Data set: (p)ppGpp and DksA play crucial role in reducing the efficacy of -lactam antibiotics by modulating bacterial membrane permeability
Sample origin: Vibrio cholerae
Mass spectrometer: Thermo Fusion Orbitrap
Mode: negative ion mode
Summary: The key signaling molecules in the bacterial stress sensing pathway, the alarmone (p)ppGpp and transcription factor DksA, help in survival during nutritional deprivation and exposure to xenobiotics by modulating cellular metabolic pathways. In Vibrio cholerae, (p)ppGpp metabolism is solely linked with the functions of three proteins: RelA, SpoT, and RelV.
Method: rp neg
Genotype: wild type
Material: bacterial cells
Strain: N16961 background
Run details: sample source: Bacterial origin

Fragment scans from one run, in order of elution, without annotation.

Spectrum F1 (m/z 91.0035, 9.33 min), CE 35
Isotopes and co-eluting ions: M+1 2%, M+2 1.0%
strong (>30%): 51.181 51.734 53.823 54.472 58.662 67.216 68.657 69.036 81.632

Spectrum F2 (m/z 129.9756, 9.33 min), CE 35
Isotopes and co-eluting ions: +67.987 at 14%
strong (>30%): 61.988

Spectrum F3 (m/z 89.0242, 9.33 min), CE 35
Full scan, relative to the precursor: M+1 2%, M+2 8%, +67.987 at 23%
strong (>30%): 89.024
medium (5-30%): 53.192 54.891 63.927 73.537 81.485 82.319 85.822

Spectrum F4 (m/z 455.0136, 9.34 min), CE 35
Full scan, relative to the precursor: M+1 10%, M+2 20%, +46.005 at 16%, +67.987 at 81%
strong (>30%): 290.986 310.993 330.999
medium (5-30%): 61.988 112.985 204.989 240.989 254.986 288.990 304.983 306.981 326.987 351.005 374.988
weak (<5%): 92.995 178.785 192.989 206.131 266.986 334.976 354.982 366.978

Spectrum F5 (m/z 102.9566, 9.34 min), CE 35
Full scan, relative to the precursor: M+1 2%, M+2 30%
strong (>30%): 53.145 54.808 56.768 63.010 67.601 73.433 74.649 82.219 85.038 93.314

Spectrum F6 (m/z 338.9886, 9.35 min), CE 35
strong (>30%): 183.012 254.986 278.986
medium (5-30%): 56.015 64.049 76.935 92.995 116.996 143.974 154.992 157.137 179.050 182.987 184.020 204.989 232.984 258.999 279.003 298.975 298.993 306.697 318.999

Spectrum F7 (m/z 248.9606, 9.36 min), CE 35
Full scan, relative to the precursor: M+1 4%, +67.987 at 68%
strong (>30%): 112.985
medium (5-30%): 92.920 136.909 177.092

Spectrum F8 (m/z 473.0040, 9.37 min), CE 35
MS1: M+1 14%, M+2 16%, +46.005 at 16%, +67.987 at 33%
strong (>30%): 328.983 348.989
medium (5-30%): 61.988 278.986 298.993 306.981 368.996 389.003
weak (<5%): 316.983 364.984 392.979 412.984

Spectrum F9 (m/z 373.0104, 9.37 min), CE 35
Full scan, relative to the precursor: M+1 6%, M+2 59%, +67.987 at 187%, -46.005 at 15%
strong (>30%): 228.989 248.995 266.986 269.002
medium (5-30%): 61.988 92.995 154.992 174.956 178.992 206.987 216.989 242.986 244.985 254.986 272.979 289.009 292.984 304.983 312.990 332.978 348.059 352.984

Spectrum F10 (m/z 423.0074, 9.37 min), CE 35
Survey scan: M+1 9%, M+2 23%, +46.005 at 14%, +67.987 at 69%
strong (>30%): 278.986 298.992 318.999
medium (5-30%): 61.988 92.928 92.995 150.947 192.989 218.982 228.990 242.987 248.996 256.984 266.987 292.983 314.987 316.982 336.973 339.006 362.989 382.995 402.979

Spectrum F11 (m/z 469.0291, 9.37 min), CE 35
strong (>30%): 61.988 112.985 129.976 264.990 278.986 284.996 305.002 325.008 339.181 344.978 345.014 364.985
medium (5-30%): 116.995 221.118 228.990 255.004 266.987 290.986 294.982 298.993 316.984 368.976

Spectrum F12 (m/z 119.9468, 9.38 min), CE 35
strong (>30%): 61.988
weak (<5%): 54.030 56.011

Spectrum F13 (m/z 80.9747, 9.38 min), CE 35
strong (>30%): 52.396 60.510 62.341 63.715 67.313 71.025 77.851

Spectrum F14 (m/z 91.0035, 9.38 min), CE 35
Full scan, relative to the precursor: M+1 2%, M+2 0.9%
strong (>30%): 51.727 55.802 61.227 71.328 72.547 75.411 76.611 76.846 82.506

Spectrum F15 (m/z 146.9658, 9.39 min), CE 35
strong (>30%): 61.988

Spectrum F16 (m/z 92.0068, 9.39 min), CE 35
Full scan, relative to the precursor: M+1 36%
strong (>30%): 54.771 54.807 57.099

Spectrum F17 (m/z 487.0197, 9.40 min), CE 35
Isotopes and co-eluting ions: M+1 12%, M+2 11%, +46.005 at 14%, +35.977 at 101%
strong (>30%): 302.986 322.992 342.999 363.005
medium (5-30%): 61.988 110.975 146.966 216.989 252.989 266.986 272.996 290.986 300.991 316.983 318.981 336.989 340.983 366.981 382.975 383.011 402.982
weak (<5%): 254.986

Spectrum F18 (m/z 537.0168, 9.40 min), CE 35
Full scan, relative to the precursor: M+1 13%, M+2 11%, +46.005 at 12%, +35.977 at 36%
strong (>30%): 352.983 372.989 392.995
medium (5-30%): 61.988 112.985 129.976 204.989 302.985 316.983 322.992 342.999 366.980 413.002 433.008 436.985
weak (<5%): 228.852 281.002 287.019 332.348 415.778 463.967 476.999

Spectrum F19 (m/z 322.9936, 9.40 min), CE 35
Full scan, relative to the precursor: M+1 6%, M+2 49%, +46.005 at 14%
strong (>30%): 119.947 178.992 216.989 254.987 282.981 302.987
medium (5-30%): 61.988 68.995 92.995 96.960 102.956 112.985 116.995 129.976 154.992 166.992 192.989 198.999 204.989 219.005 268.146 322.993

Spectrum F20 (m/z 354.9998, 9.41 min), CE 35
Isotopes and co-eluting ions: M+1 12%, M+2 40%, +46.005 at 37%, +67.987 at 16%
strong (>30%): 204.989 210.999 216.990 228.989 231.005 244.984 264.990 266.986 294.982 314.987
medium (5-30%): 92.995 146.987 150.946 154.992 178.992 190.993 197.877 220.984 250.246 270.981 272.192 324.995

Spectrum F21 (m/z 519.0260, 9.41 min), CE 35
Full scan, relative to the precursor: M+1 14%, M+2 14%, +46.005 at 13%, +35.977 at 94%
strong (>30%): 314.986 328.983 334.993 354.999 375.006
medium (5-30%): 61.988 112.985 264.990 266.986 278.988 302.986 305.002 306.982 312.992 330.980 332.998 348.989 394.975 395.011 414.980 415.019 434.987

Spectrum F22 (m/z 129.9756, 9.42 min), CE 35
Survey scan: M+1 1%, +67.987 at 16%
strong (>30%): 61.988

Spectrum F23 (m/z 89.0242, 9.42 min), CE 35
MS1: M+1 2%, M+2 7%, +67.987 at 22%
strong (>30%): 89.024
medium (5-30%): 55.862 56.334 66.931 70.540 70.778 71.122 75.488 77.119 83.855

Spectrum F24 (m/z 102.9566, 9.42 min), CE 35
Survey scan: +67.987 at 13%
strong (>30%): 52.601 62.967 68.323 93.676

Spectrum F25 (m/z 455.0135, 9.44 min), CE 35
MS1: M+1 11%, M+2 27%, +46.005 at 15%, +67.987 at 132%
strong (>30%): 290.986 304.983 310.993 330.998
medium (5-30%): 61.988 68.996 112.985 160.028 204.990 216.989 240.989 244.067 254.985 266.987 285.789 308.996 328.983 334.977 351.005 354.981 368.823 374.988

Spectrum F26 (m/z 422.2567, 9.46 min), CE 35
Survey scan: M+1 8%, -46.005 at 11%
strong (>30%): 375.248 376.251
medium (5-30%): 278.986 298.992 374.245

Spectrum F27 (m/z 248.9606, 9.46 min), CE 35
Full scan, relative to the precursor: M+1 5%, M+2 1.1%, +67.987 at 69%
strong (>30%): 112.985
medium (5-30%): 92.920 136.909

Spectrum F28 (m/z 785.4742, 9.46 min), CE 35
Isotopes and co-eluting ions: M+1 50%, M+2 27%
strong (>30%): 410.222
medium (5-30%): 74.979 140.093 253.217 254.221 310.842 374.245 717.524

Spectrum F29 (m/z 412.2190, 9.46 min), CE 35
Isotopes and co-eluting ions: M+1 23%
strong (>30%): 61.988 118.992 168.989 192.989 216.989 240.989 266.987 292.984 306.981 352.983
medium (5-30%): 62.020 105.877 192.012 228.988 239.995 242.988 244.982 271.063 328.983

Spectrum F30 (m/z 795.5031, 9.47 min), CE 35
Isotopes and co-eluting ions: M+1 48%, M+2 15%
strong (>30%): 374.245

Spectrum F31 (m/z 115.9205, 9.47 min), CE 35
strong (>30%): 99.926 115.920
medium (5-30%): 50.330 54.268 58.913 59.699 70.821 82.299 84.598 90.658 93.770

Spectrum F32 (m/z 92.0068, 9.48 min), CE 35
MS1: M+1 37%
strong (>30%): 54.867 56.392 56.745 56.909 60.474 62.875 63.896 75.592 82.758 85.574

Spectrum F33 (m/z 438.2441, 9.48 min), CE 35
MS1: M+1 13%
strong (>30%): 61.988

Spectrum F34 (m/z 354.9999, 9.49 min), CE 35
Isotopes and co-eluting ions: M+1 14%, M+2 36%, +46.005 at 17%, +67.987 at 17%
strong (>30%): 204.989 210.998 228.990 266.986 294.981 314.986
medium (5-30%): 52.038 92.995 150.947 154.992 175.946 178.993 190.992 192.989 216.989 231.005 244.984 264.990 270.982 309.171 321.908 334.994

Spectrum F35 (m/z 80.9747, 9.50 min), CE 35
strong (>30%): 53.284 57.682 71.300 72.077 75.566

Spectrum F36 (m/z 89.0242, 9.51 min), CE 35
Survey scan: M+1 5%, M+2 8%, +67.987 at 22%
strong (>30%): 89.024
medium (5-30%): 50.606 52.039 59.410 64.206 73.645 73.678 74.084 83.473

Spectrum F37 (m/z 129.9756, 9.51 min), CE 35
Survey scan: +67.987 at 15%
strong (>30%): 61.988

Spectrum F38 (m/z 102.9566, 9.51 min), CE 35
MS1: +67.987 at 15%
strong (>30%): 51.928 57.090 58.266 62.083 67.575 80.982 83.540

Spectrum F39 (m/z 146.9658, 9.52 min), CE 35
strong (>30%): 61.988

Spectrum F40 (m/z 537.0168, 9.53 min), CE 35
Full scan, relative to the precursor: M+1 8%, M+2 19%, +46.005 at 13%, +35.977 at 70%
strong (>30%): 352.983 372.989 392.996 413.001
medium (5-30%): 61.988 112.985 129.975 149.998 150.004 204.989 266.987 302.986 316.983 322.992 330.982 340.983 342.998 350.988 366.980 368.978 433.008
weak (<5%): 409.881

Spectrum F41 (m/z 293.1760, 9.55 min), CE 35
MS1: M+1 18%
strong (>30%): 220.147 221.155 236.105
medium (5-30%): 71.014 177.092 192.115 205.123

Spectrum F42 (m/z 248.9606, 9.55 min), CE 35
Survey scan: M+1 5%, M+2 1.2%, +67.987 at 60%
strong (>30%): 112.985
medium (5-30%): 92.920
weak (<5%): 136.909

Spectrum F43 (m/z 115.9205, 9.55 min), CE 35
strong (>30%): 99.925 115.920
medium (5-30%): 86.875 91.119

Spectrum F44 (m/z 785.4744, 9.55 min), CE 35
strong (>30%): 253.217 254.221 717.524
medium (5-30%): 58.906 68.015 75.891 159.826 173.973 231.201 281.249 283.264 288.173 300.834 629.880

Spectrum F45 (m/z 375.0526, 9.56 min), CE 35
strong (>30%): 102.957 112.985 329.047 354.980
medium (5-30%): 51.054 56.979 67.935 68.995 96.992 105.017 152.984 154.992 155.014 175.020 211.006 228.990 231.012 266.987 294.981 309.041 314.987

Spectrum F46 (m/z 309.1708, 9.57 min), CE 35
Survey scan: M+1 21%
strong (>30%): 96.960 104.953 152.084 204.989 209.155 224.995 309.173
medium (5-30%): 52.979 55.985 61.988 99.008 106.850 152.808 179.107 192.990 230.922 245.002

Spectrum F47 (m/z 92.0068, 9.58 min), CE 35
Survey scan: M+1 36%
strong (>30%): 50.748 64.690 65.014 66.277 66.619

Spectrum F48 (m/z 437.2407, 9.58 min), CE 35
strong (>30%): 61.988 164.927 266.987 272.996 290.986 328.983 356.978 376.984 396.990
medium (5-30%): 68.995 112.985 192.989 216.989 240.989 252.989 286.993 293.002 296.143 313.009 332.978 352.985 416.977

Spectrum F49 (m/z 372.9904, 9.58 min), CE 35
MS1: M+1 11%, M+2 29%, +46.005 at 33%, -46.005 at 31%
strong (>30%): 228.989 248.996 266.986 269.001 332.978
medium (5-30%): 71.939 112.042 146.961 154.992 174.956 192.989 204.989 216.989 242.986 256.218 282.981 286.993 292.985 304.983 312.991 352.985 372.990

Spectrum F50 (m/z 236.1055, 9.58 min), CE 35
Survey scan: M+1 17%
strong (>30%): 101.941 145.930 236.105
medium (5-30%): 53.058 61.048 152.846 177.091 178.173 232.832

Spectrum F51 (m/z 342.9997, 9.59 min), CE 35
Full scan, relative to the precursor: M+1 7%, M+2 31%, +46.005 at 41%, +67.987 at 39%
strong (>30%): 78.959 216.990 254.986 282.981 302.986 322.994
medium (5-30%): 62.053 66.032 68.995 99.872 191.903 225.944 234.999 236.977 282.998 288.121

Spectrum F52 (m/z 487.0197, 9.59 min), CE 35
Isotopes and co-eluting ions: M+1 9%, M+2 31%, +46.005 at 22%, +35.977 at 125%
strong (>30%): 302.986 316.983 322.992 340.982 342.998 363.005
medium (5-30%): 61.988 112.985 204.989 252.989 266.986 272.996 278.986 290.986 300.991 318.981 328.984 332.977 378.978 382.975 383.011 386.988

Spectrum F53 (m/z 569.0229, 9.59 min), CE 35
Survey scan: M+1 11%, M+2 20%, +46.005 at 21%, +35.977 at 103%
strong (>30%): 364.983 384.989 404.996 425.003
medium (5-30%): 61.988 81.953 112.985 264.991 266.986 314.986 316.984 328.983 334.993 354.999 378.980 402.980 406.977 408.972 428.975 444.974 445.008 448.986

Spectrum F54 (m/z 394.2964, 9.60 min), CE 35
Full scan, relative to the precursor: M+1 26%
strong (>30%): 102.949 146.938 190.928 326.187 354.981
medium (5-30%): 74.966 121.944 146.987 148.998 152.997 168.989 306.980 314.987 329.819 334.994 340.414 346.100 346.658 374.987

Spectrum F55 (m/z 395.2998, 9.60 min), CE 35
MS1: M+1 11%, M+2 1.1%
strong (>30%): 102.949 146.938 190.928 191.946
medium (5-30%): 61.988 76.081 115.864 146.987 154.992 180.990 224.823 228.990 266.987 276.989 295.018 306.981 311.168 314.987 324.965 354.981 374.987

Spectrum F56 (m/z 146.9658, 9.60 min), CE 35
strong (>30%): 61.988

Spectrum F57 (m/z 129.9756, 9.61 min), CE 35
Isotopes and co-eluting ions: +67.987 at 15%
strong (>30%): 61.988

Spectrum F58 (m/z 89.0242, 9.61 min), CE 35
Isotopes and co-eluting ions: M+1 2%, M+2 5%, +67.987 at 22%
strong (>30%): 89.024
medium (5-30%): 59.013 63.440 85.309

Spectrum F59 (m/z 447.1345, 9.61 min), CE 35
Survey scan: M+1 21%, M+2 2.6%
strong (>30%): 447.134
medium (5-30%): 78.959 149.001
weak (<5%): 61.988 68.995 96.969 112.985 146.960 158.925 174.956 179.011 205.160 242.943 302.986 311.169 318.981 322.993 340.983 417.123 431.103

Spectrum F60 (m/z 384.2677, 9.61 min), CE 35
strong (>30%): 112.985
medium (5-30%): 136.910 180.900 180.973 281.001 344.978
weak (<5%): 92.920 256.985 278.987

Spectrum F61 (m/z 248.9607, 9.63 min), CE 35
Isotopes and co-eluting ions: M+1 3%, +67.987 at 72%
strong (>30%): 112.985
medium (5-30%): 92.920 136.909

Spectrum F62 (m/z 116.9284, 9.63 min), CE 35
strong (>30%): 99.925 116.928
medium (5-30%): 69.085 73.029

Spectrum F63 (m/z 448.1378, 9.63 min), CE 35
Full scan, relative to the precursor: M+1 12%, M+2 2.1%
strong (>30%): 448.138
medium (5-30%): 61.988 78.959 149.001 368.977
weak (<5%): 65.010 174.956 175.968 177.209 187.229 187.982 287.074 300.990 302.984 305.002 306.888 311.169 312.172 340.983 388.983 408.992
